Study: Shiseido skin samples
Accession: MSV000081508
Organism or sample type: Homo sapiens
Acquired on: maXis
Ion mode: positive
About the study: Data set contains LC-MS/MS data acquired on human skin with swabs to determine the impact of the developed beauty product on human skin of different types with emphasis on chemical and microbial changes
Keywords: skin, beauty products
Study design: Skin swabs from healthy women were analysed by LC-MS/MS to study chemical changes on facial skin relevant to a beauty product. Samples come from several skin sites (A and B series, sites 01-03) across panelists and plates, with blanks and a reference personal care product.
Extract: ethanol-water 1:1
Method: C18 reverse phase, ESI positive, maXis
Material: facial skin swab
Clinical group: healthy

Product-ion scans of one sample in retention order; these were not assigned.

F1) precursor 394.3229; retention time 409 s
1. 109.092 <0.29>
2. 112.113 <0.20>
3. 145.098 <0.17>
4. 149.136 <0.22>
5. 191.174 <0.31>
6. 205.029 <0.29>
7. 228.038 <0.32>
8. 240.106 <0.32>
9. 261.103 <0.20>
10. 332.297 <0.22>
11. 348.323 <0.69>
12. 349.326 <0.19>
13. 350.953 <0.32>
14. 353.318 <0.27>
15. 359.190 <0.37>
16. 367.201 <0.26>
17. 376.335 <0.24>
18. 392.314 <1.00>

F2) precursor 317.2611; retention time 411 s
1. 95.084 <0.12>
2. 97.100 <0.05>
3. 109.102 <0.04>
4. 109.127 <0.04>
5. 123.117 <0.04>
6. 125.129 <0.06>
7. 127.150 <0.04>
8. 207.206 <0.09>
9. 225.220 <0.69>
10. 226.220 <0.11>
11. 227.098 <0.04>
12. 233.072 <0.05>
13. 241.220 <0.05>
14. 243.234 <0.07>
15. 299.190 <0.05>
16. 299.257 <1.00>
17. 300.262 <0.19>
18. 315.185 <0.09>

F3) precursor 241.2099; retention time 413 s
1. 81.070 <0.56>
2. 85.101 <0.25>
3. 107.094 <0.28>
4. 115.074 <0.28>
5. 121.104 <0.18>
6. 123.119 <0.33>
7. 125.096 <0.19>
8. 135.117 <0.45>
9. 139.109 <0.30>
10. 143.105 <0.26>
11. 153.123 <0.33>
12. 157.117 <0.33>
13. 167.140 <0.13>
14. 205.195 <1.00>
15. 223.203 <0.55>
16. 224.203 <0.20>
17. 233.254 <0.17>
18. 241.209 <0.35>

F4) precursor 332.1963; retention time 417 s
1. 95.090 <0.26>
2. 109.101 <0.26>
3. 125.135 <0.28>
4. 154.052 <0.47>
5. 171.113 <0.34>
6. 182.066 <0.40>
7. 204.084 <0.69>
8. 211.095 <0.38>
9. 213.085 <0.48>
10. 227.101 <0.38>
11. 228.108 <0.31>
12. 250.163 <0.29>
13. 255.234 <0.82>
14. 301.222 <0.27>
15. 303.186 <0.75>
16. 304.183 <0.40>
17. 313.270 <1.00>
18. 314.223 <0.34>

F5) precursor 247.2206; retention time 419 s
1. 93.076 <0.07>
2. 103.078 <0.08>
3. 131.000 <0.08>
4. 167.009 <0.07>
5. 185.119 <0.07>
6. 187.172 <0.06>
7. 203.142 <0.09>
8. 212.135 <0.10>
9. 229.149 <0.02>
10. 229.214 <1.00>
11. 229.811 <0.03>
12. 230.208 <0.07>
13. 231.229 <0.09>

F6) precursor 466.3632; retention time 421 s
1. 89.065 <0.15>
2. 151.143 <0.12>
3. 177.110 <0.11>
4. 219.114 <0.13>
5. 225.046 <0.10>
6. 255.235 <1.00>
7. 256.236 <0.17>
8. 287.172 <0.09>
9. 292.133 <0.13>
10. 306.153 <0.15>
11. 347.196 <0.15>
12. 368.406 <0.09>
13. 388.060 <0.10>
14. 429.848 <0.09>
15. 446.889 <0.11>
16. 449.349 <0.36>
17. 457.792 <0.09>
18. 464.281 <0.13>

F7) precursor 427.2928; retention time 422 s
1. 98.918 <0.51>
2. 133.085 <0.48>
3. 141.027 <0.51>
4. 165.092 <0.43>
5. 167.040 <0.72>
6. 187.097 <0.57>
7. 226.883 <0.38>
8. 288.893 <0.44>
9. 325.204 <1.00>
10. 335.225 <0.43>
11. 337.269 <0.38>
12. 343.211 <0.65>
13. 346.273 <0.51>
14. 366.307 <0.41>
15. 369.363 <0.43>
16. 382.226 <0.49>
17. 406.225 <0.40>
18. 425.489 <0.48>

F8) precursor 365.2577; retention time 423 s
1. 170.106 <0.06>
2. 193.118 <0.04>
3. 205.020 <0.04>
4. 222.984 <0.05>
5. 233.045 <0.05>
6. 240.105 <0.07>
7. 281.229 <0.05>
8. 319.164 <0.05>
9. 321.119 <0.06>
10. 342.268 <0.08>
11. 347.191 <0.07>
12. 347.899 <0.09>
13. 349.701 <0.07>
14. 352.733 <0.06>
15. 365.263 <1.00>

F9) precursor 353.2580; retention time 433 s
1. 97.101 <0.80>
2. 132.092 <0.61>
3. 144.071 <1.00>
4. 203.017 <0.77>
5. 218.046 <0.32>
6. 274.254 <0.59>
7. 280.908 <0.44>
8. 299.182 <0.76>
9. 301.143 <0.84>
10. 313.288 <0.61>
11. 331.296 <0.38>
12. 331.751 <0.57>
13. 333.290 <0.85>
14. 334.261 <0.62>
15. 346.756 <0.58>
16. 350.216 <0.39>
17. 350.310 <0.39>
18. 351.189 <0.69>

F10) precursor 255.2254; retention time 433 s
1. 97.062 <0.25>
2. 115.075 <0.17>
3. 125.094 <0.15>
4. 135.115 <0.15>
5. 143.111 <0.20>
6. 149.132 <0.17>
7. 181.159 <0.19>
8. 219.219 <0.15>
9. 220.176 <0.10>
10. 220.213 <0.12>
11. 223.045 <0.09>
12. 236.154 <0.17>
13. 236.955 <0.12>
14. 237.017 <0.12>
15. 238.224 <0.13>
16. 239.125 <0.13>
17. 239.148 <1.00>
18. 245.152 <0.19>

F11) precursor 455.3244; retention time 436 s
1. 95.085 <0.25>
2. 154.121 <0.27>
3. 192.967 <0.41>
4. 239.166 <0.23>
5. 239.236 <0.23>
6. 240.153 <0.22>
7. 297.278 <0.30>
8. 319.199 <0.31>
9. 329.206 <0.25>
10. 337.179 <0.21>
11. 355.190 <0.21>
12. 415.207 <0.20>
13. 437.194 <0.20>
14. 451.168 <0.23>
15. 452.823 <0.41>
16. 453.266 <0.34>
17. 453.314 <1.00>

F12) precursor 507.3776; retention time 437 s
1. 177.111 <0.03>
2. 269.246 <1.00>
3. 270.249 <0.23>
4. 273.167 <0.02>
5. 283.262 <0.56>
6. 284.264 <0.13>

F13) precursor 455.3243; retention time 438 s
1. 83.084 <0.24>
2. 133.081 <0.49>
3. 162.988 <0.26>
4. 195.140 <0.26>
5. 204.084 <0.23>
6. 276.121 <0.20>
7. 295.274 <0.30>
8. 298.176 <0.19>
9. 307.271 <0.78>
10. 316.091 <0.19>
11. 320.201 <0.23>
12. 331.265 <0.20>
13. 368.257 <0.21>
14. 395.328 <0.25>
15. 397.228 <0.23>
16. 411.320 <0.20>
17. 419.317 <0.19>
18. 453.323 <1.00>

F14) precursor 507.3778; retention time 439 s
1. 89.059 <0.04>
2. 107.070 <0.03>
3. 111.116 <0.05>
4. 133.082 <0.08>
5. 177.113 <0.03>
6. 195.122 <0.04>
7. 269.246 <1.00>
8. 270.247 <0.24>
9. 283.263 <0.26>
10. 284.265 <0.16>
11. 309.274 <0.17>
12. 313.272 <0.05>
13. 326.199 <0.04>
14. 336.204 <0.03>
15. 357.224 <0.05>
16. 357.314 <0.03>
17. 446.356 <0.04>
18. 504.295 <0.03>

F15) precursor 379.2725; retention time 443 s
1. 131.003 <0.64>
2. 139.132 <0.49>
3. 214.229 <0.52>
4. 239.110 <0.33>
5. 287.071 <0.09>
6. 307.204 <0.33>
7. 320.332 <0.68>
8. 329.904 <0.65>
9. 335.148 <0.42>
10. 344.800 <0.20>
11. 357.249 <0.11>
12. 357.281 <0.26>
13. 361.277 <0.48>
14. 377.174 <1.00>

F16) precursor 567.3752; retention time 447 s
1. 89.063 <0.15>
2. 133.085 <0.13>
3. 248.036 <0.11>
4. 262.098 <0.10>
5. 283.262 <1.00>
6. 283.303 <0.13>
7. 284.258 <0.27>
8. 284.283 <0.24>
9. 292.148 <0.14>
10. 309.277 <0.50>
11. 314.229 <0.10>
12. 346.215 <0.14>
13. 358.143 <0.14>
14. 373.182 <0.12>
15. 380.286 <0.16>
16. 415.343 <0.13>
17. 460.367 <0.11>
18. 565.428 <0.17>

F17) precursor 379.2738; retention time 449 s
1. 272.994 <0.81>
2. 313.204 <0.77>
3. 339.247 <1.00>
4. 377.171 <0.48>

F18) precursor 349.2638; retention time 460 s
1. 231.184 <0.26>
2. 234.901 <0.22>
3. 247.179 <0.15>
4. 249.187 <0.51>
5. 250.920 <0.17>
6. 257.200 <0.25>
7. 303.885 <0.26>
8. 312.184 <0.23>
9. 330.267 <0.36>
10. 331.300 <1.00>

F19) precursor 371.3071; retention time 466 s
1. 95.085 <0.04>
2. 97.101 <0.05>
3. 109.127 <0.06>
4. 117.089 <0.24>
5. 121.098 <0.09>
6. 125.122 <0.04>
7. 135.112 <0.04>
8. 139.110 <0.05>
9. 150.137 <0.05>
10. 219.207 <0.10>
11. 237.216 <0.07>
12. 254.220 <0.05>
13. 255.227 <0.08>
14. 259.188 <0.04>
15. 295.262 <1.00>
16. 295.314 <0.03>
17. 296.265 <0.22>
18. 326.271 <0.04>

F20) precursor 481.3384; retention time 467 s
1. 89.059 <0.96>
2. 133.081 <0.58>
3. 163.072 <0.56>
4. 175.099 <0.49>
5. 191.182 <0.20>
6. 265.269 <0.44>
7. 269.252 <0.51>
8. 311.305 <0.63>
9. 347.011 <0.33>
10. 349.176 <0.50>
11. 376.890 <0.23>
12. 383.331 <0.65>
13. 404.441 <0.39>
14. 437.130 <0.32>
15. 443.372 <0.26>
16. 478.997 <0.61>
17. 479.337 <1.00>
18. 479.395 <0.39>

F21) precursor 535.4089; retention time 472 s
1. 101.061 <0.05>
2. 236.115 <0.02>
3. 297.276 <0.18>
4. 297.897 <0.02>
5. 298.280 <0.05>
6. 311.293 <1.00>
7. 311.351 <0.02>
8. 312.294 <0.26>
9. 323.310 <0.03>
10. 327.188 <0.02>
11. 385.326 <0.05>
12. 429.357 <0.11>
13. 533.355 <0.02>

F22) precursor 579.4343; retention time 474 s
1. 133.089 <0.04>
2. 145.088 <0.05>
3. 163.096 <0.05>
4. 238.226 <0.03>
5. 281.245 <0.03>
6. 296.181 <0.04>
7. 311.093 <0.03>
8. 311.292 <1.00>
9. 312.294 <0.14>
10. 313.298 <0.05>
11. 324.291 <0.03>
12. 394.224 <0.03>
13. 413.130 <0.03>
14. 429.351 <0.07>
15. 430.361 <0.04>
16. 438.733 <0.03>
17. 473.401 <0.03>
18. 577.800 <0.03>

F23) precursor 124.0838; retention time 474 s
1. 123.064 <0.01>
2. 123.080 <0.08>
3. 124.039 <0.11>
4. 124.086 <1.00>

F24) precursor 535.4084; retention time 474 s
1. 133.084 <0.12>
2. 148.991 <0.04>
3. 177.112 <0.06>
4. 197.082 <0.06>
5. 265.259 <0.07>
6. 297.274 <0.42>
7. 298.288 <0.04>
8. 311.292 <1.00>
9. 312.292 <0.19>
10. 313.292 <0.07>
11. 314.273 <0.05>
12. 339.290 <0.04>
13. 382.178 <0.04>
14. 393.198 <0.05>
15. 473.483 <0.06>
16. 477.388 <0.06>
17. 521.421 <0.06>
18. 533.369 <0.13>

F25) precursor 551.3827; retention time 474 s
1. 111.040 <0.10>
2. 189.037 <0.09>
3. 215.976 <0.10>
4. 297.278 <1.00>
5. 297.841 <0.09>
6. 305.153 <0.11>
7. 311.292 <0.54>
8. 321.917 <0.09>
9. 408.320 <0.10>
10. 436.852 <0.09>
11. 455.807 <0.09>
12. 512.390 <0.11>
13. 525.931 <0.09>
14. 527.990 <0.10>
15. 529.152 <0.12>
16. 535.424 <0.42>
17. 536.427 <0.15>
18. 536.991 <0.25>

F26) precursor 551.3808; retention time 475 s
1. 117.955 <0.29>
2. 137.135 <0.33>
3. 208.100 <0.25>
4. 234.991 <0.26>
5. 246.924 <0.30>
6. 247.941 <0.28>
7. 248.014 <0.26>
8. 254.188 <0.25>
9. 266.259 <0.41>
10. 298.275 <0.32>
11. 311.291 <1.00>
12. 313.311 <0.36>
13. 342.929 <0.45>
14. 382.289 <0.41>
15. 409.275 <0.30>
16. 486.797 <0.26>
17. 504.406 <0.32>
18. 528.355 <0.30>

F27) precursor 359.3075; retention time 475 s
1. 117.093 <0.58>
2. 122.060 <0.29>
3. 170.025 <0.19>
4. 207.129 <0.21>
5. 270.897 <0.11>
6. 277.207 <0.26>
7. 281.243 <0.13>
8. 283.257 <1.00>
9. 283.314 <0.17>
10. 339.094 <0.18>
11. 341.317 <0.05>
12. 342.818 <0.13>
13. 357.262 <0.30>

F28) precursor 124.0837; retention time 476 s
1. 97.075 <0.02>
2. 124.086 <1.00>

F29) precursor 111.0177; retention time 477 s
1. 78.999 <0.70>
2. 100.013 <0.81>
3. 101.008 <1.00>
4. 109.015 <0.80>

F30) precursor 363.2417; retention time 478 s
1. 138.999 <1.00>
2. 244.844 <0.33>
3. 251.120 <0.30>
4. 341.255 <0.37>
5. 360.436 <0.17>
6. 361.284 <0.32>

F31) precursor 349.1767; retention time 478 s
1. 180.917 <0.09>
2. 313.827 <0.06>
3. 331.297 <0.05>
4. 333.201 <0.06>
5. 349.180 <1.00>

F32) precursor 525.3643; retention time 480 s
1. 141.061 <0.42>
2. 195.116 <0.27>
3. 199.058 <0.48>
4. 206.969 <0.23>
5. 207.050 <0.36>
6. 237.105 <0.38>
7. 246.209 <0.25>
8. 311.293 <1.00>
9. 312.204 <0.39>
10. 312.257 <0.19>
11. 312.283 <0.33>
12. 392.719 <0.25>
13. 425.198 <0.19>
14. 432.453 <0.25>
15. 480.290 <0.25>
16. 496.299 <0.42>
17. 506.410 <0.23>
18. 513.207 <0.24>

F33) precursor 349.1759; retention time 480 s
1. 151.105 <0.18>
2. 171.998 <0.54>
3. 203.803 <0.24>
4. 278.936 <0.96>
5. 300.868 <0.51>
6. 331.308 <0.76>
7. 332.308 <1.00>
8. 347.142 <0.39>
9. 347.207 <0.32>

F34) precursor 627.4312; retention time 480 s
1. 117.092 <1.00>
2. 169.199 <0.69>
3. 210.116 <0.63>
4. 283.254 <0.51>
5. 284.261 <0.63>
6. 295.264 <0.63>
7. 298.173 <0.50>
8. 345.185 <0.49>
9. 379.358 <0.45>
10. 435.276 <0.98>
11. 518.947 <0.49>
12. 525.285 <0.51>
13. 535.263 <0.60>
14. 561.026 <0.60>
15. 609.424 <0.50>
16. 613.342 <0.53>
17. 624.489 <0.52>
18. 625.412 <0.56>

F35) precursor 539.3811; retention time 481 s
1. 232.120 <0.80>
2. 267.033 <0.78>
3. 281.291 <0.68>
4. 282.254 <0.57>
5. 283.260 <0.57>
6. 284.265 <0.76>
7. 285.244 <0.63>
8. 299.305 <0.71>
9. 305.914 <0.60>
10. 311.281 <0.76>
11. 337.312 <0.56>
12. 341.859 <0.52>
13. 356.810 <0.49>
14. 396.315 <1.00>
15. 399.774 <0.33>
16. 407.212 <0.47>
17. 465.240 <0.39>
18. 506.459 <0.50>

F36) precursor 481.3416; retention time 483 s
1. 103.073 <0.90>
2. 203.051 <0.64>
3. 226.230 <0.88>
4. 240.915 <0.50>
5. 285.161 <0.67>
6. 294.094 <1.00>
7. 312.294 <0.92>
8. 364.822 <0.56>
9. 402.732 <0.91>
10. 407.287 <0.31>
11. 423.312 <0.63>
12. 434.861 <0.50>
13. 442.155 <0.59>
14. 458.779 <0.50>
15. 464.731 <0.49>
16. 467.302 <0.33>

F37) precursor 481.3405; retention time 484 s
1. 135.117 <0.11>
2. 254.932 <0.03>
3. 258.958 <0.11>
4. 310.925 <0.15>
5. 336.996 <0.02>
6. 337.103 <0.09>
7. 342.157 <0.13>
8. 379.151 <0.07>
9. 384.736 <0.08>
10. 427.207 <0.06>
11. 434.896 <0.07>
12. 452.793 <0.11>
13. 460.750 <0.08>
14. 466.250 <0.10>
15. 481.343 <1.00>

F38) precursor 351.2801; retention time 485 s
1. 179.962 <0.04>
2. 291.142 <0.10>
3. 305.021 <0.15>
4. 305.155 <0.06>
5. 311.890 <0.18>
6. 331.298 <0.12>
7. 349.181 <1.00>
8. 349.269 <0.11>
9. 349.317 <0.12>
10. 349.675 <0.08>

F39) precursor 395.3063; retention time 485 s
1. 101.062 <0.13>
2. 111.123 <0.03>
3. 220.122 <0.11>
4. 250.972 <0.10>
5. 289.192 <0.09>
6. 314.215 <0.13>
7. 370.801 <0.11>
8. 375.899 <0.12>
9. 393.210 <1.00>
10. 393.303 <0.10>

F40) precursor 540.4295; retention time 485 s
1. 95.085 <0.57>
2. 190.943 <0.46>
3. 201.141 <0.54>
4. 208.174 <1.00>
5. 219.214 <0.66>
6. 225.163 <0.60>
7. 254.177 <0.43>
8. 268.192 <0.37>
9. 281.199 <0.52>
10. 361.254 <0.39>
11. 364.803 <0.42>
12. 397.302 <0.40>
13. 400.798 <0.40>
14. 416.339 <0.48>
15. 418.353 <0.53>
16. 433.739 <0.44>
17. 498.428 <0.38>
18. 524.479 <0.44>

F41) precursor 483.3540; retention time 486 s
1. 80.943 <0.24>
2. 222.142 <0.37>
3. 242.856 <0.32>
4. 276.122 <0.34>
5. 300.896 <0.41>
6. 302.826 <0.27>
7. 418.401 <0.30>
8. 420.824 <0.31>
9. 436.814 <0.37>
10. 439.250 <0.26>
11. 463.264 <0.40>
12. 464.758 <0.26>
13. 465.339 <0.26>
14. 467.371 <0.23>
15. 468.368 <0.33>
16. 470.174 <0.31>
17. 481.265 <1.00>
18. 481.378 <0.24>

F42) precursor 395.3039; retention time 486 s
1. 117.088 <0.01>
2. 135.121 <0.01>
3. 140.858 <0.01>
4. 192.058 <0.02>
5. 307.825 <0.01>
6. 333.173 <0.01>
7. 347.154 <0.01>
8. 350.170 <0.01>
9. 376.341 <0.01>
10. 393.129 <0.01>
11. 393.211 <0.12>
12. 393.267 <0.01>
13. 393.348 <0.01>
14. 395.310 <1.00>

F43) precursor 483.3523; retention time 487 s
1. 113.063 <0.54>
2. 184.896 <0.89>
3. 226.210 <0.48>
4. 310.218 <0.55>
5. 333.048 <0.30>
6. 398.797 <0.32>
7. 434.708 <0.36>
8. 448.042 <0.32>
9. 462.745 <0.35>
10. 480.321 <0.17>
11. 481.258 <1.00>
12. 481.339 <0.69>

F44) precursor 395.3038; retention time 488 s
1. 185.985 <0.10>
2. 223.063 <0.07>
3. 349.177 <0.09>
4. 357.806 <0.15>
5. 377.808 <0.05>
6. 390.734 <0.09>
7. 393.089 <0.10>
8. 393.207 <1.00>

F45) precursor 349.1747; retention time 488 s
1. 99.120 <0.04>
2. 302.815 <0.04>
3. 312.376 <0.03>
4. 316.764 <0.02>
5. 331.301 <0.05>
6. 347.146 <0.04>
7. 347.170 <0.04>
8. 347.304 <0.03>
9. 349.179 <1.00>

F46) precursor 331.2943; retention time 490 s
1. 147.081 <0.70>
2. 197.944 <0.43>
3. 220.996 <0.17>
4. 230.888 <0.46>
5. 261.890 <0.46>
6. 271.138 <0.22>
7. 281.141 <0.46>
8. 283.930 <0.30>
9. 287.135 <0.58>
10. 290.856 <0.49>
11. 312.292 <0.65>
12. 313.287 <1.00>
13. 329.203 <0.72>
14. 329.243 <0.42>

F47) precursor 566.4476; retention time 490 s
1. 134.088 <0.02>
2. 166.089 <0.03>
3. 311.293 <1.00>
4. 312.296 <0.24>
5. 329.191 <0.02>
6. 356.316 <0.02>
7. 362.281 <0.03>
8. 362.938 <0.02>
9. 395.330 <0.03>
10. 469.327 <0.02>
11. 549.437 <0.14>
12. 550.446 <0.04>

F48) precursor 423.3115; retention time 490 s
1. 171.043 <0.09>
2. 210.996 <0.09>
3. 229.107 <0.10>
4. 234.073 <0.08>
5. 243.088 <0.09>
6. 255.178 <0.12>
7. 284.812 <0.12>
8. 337.159 <0.10>
9. 370.224 <0.09>
10. 377.224 <0.08>
11. 379.219 <0.08>
12. 395.234 <0.25>
13. 396.252 <0.14>
14. 397.222 <0.16>
15. 418.241 <0.09>
16. 420.243 <0.09>
17. 421.319 <0.25>
18. 423.318 <1.00>

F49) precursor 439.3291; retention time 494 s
1. 131.969 <0.50>
2. 134.999 <0.64>
3. 135.040 <0.47>
4. 162.904 <0.48>
5. 203.126 <0.49>
6. 276.835 <0.59>
7. 423.338 <0.41>
8. 427.449 <0.21>
9. 437.238 <1.00>

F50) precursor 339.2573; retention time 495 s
1. 197.047 <0.76>
2. 254.842 <0.84>
3. 289.809 <0.14>
4. 293.867 <1.00>
5. 317.084 <0.57>
6. 337.001 <0.44>

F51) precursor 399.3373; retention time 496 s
1. 95.086 <0.13>
2. 117.090 <0.08>
3. 122.108 <0.10>
4. 247.237 <0.10>
5. 260.834 <0.09>
6. 280.034 <0.10>
7. 321.267 <0.12>
8. 323.295 <1.00>
9. 323.373 <0.09>
10. 324.294 <0.29>
11. 355.219 <0.17>
12. 374.198 <0.09>
13. 377.781 <0.11>
14. 379.314 <0.11>
15. 379.941 <0.09>
16. 395.229 <0.11>
17. 397.298 <0.10>
18. 399.342 <0.11>

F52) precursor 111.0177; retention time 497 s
1. 97.953 <0.44>
2. 99.948 <1.00>

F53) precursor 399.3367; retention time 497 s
1. 95.087 <0.13>
2. 117.088 <0.24>
3. 195.019 <0.16>
4. 225.251 <0.12>
5. 252.875 <0.11>
6. 265.245 <0.09>
7. 315.802 <0.03>
8. 323.294 <1.00>
9. 324.296 <0.46>
10. 325.289 <0.17>
11. 399.335 <0.16>

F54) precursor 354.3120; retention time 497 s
1. 95.012 <0.21>
2. 153.095 <0.31>
3. 215.084 <0.18>
4. 223.021 <0.21>
5. 232.090 <0.21>
6. 265.259 <0.15>
7. 269.182 <0.17>
8. 300.875 <0.39>
9. 313.299 <0.36>
10. 314.299 <0.28>
11. 331.305 <0.13>
12. 352.269 <0.23>
13. 354.312 <1.00>

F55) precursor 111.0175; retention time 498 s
1. 89.000 <0.98>
2. 97.011 <1.00>
3. 100.016 <0.78>

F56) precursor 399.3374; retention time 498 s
1. 117.093 <0.43>
2. 149.018 <0.08>
3. 162.902 <0.23>
4. 240.100 <0.19>
5. 262.130 <0.12>
6. 280.843 <0.24>
7. 323.290 <1.00>
8. 323.797 <0.05>
9. 324.296 <0.42>
10. 332.823 <0.16>
11. 334.788 <0.16>
12. 338.841 <0.22>
13. 356.825 <0.06>
14. 359.176 <0.21>
15. 365.209 <0.11>
16. 397.336 <0.17>

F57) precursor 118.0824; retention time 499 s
1. 118.086 <1.00>
2. 118.394 <0.04>

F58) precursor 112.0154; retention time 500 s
1. 100.012 <0.19>
2. 100.511 <1.00>
3. 108.516 <0.12>
4. 108.538 <0.23>
5. 109.516 <0.04>
6. 110.511 <0.12>

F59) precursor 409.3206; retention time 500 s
1. 80.948 <0.61>
2. 85.026 <0.75>
3. 147.114 <0.64>
4. 203.135 <0.82>
5. 217.032 <0.58>
6. 233.098 <0.70>
7. 240.959 <0.68>
8. 286.982 <0.51>
9. 356.995 <1.00>
10. 362.091 <0.79>
11. 370.155 <0.52>
12. 376.172 <0.77>

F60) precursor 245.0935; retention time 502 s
1. 226.186 <0.23>
2. 245.097 <1.00>
